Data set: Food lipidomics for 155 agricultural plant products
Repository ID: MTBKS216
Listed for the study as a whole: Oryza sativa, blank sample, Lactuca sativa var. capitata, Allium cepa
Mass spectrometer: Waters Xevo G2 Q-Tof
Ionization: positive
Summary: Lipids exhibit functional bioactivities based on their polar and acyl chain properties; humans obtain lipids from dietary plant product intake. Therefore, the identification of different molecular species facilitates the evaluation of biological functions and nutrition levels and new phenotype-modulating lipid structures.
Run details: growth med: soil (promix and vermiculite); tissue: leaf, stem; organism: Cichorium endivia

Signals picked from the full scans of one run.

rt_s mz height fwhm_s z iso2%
431 495.502 4.5e2 8 - -
431 961.783 4.1e2 6 - -
431 782.645 3.0e2 6 - -
431 902.031 1.4e3 4 - -
431 170.125 1.1e3 5 - -
431 960.754 5.2e2 6 - -
431 782.573 5.2e2 5 - -
431 905.736 3.8e2 6 - -
431 1006.816 3.5e2 6 - -
432 897.541 3.8e2 12 - -
432 560.562 3.4e2 6 - -
432 538.567 3.1e2 5 - -
432 900.533 7.3e2 6 - -
432 581.576 6.4e2 3 - -
432 565.538 6.0e2 6 - -
432 898.731 5.7e2 8 - -
432 760.578 5.2e2 8 - -
432 622.596 3.2e2 4 - -
433 767.649 9.4e2 6 - -
433 575.495 5.1e2 6 - -
433 749.602 4.6e2 4 - -
433 151.123 3.4e2 4 - -
433 1448.962 3.1e2 5 - -
433 429.375 3.1e2 9 - -
433 536.539 3.0e2 6 - -
434 511.532 9.7e2 5 - -
434 149.928 8.4e2 4 - -
434 1465.004 8.1e2 5 - -
434 543.491 6.7e2 2 - -
434 392.286 4.5e2 4 - -
434 698.645 4.3e2 4 - -
434 915.534 3.8e2 3 - -
434 901.762 5.0e2 6 - -
434 597.480 4.4e2 4 - -
434 650.645 3.6e2 6 - -
434 125.106 3.3e2 6 - -
434 892.553 3.0e2 4 - -
434 673.483 2.9e2 6 - -
434 1465.941 7.5e2 5 - -
434 1449.979 5.4e2 3 1 -
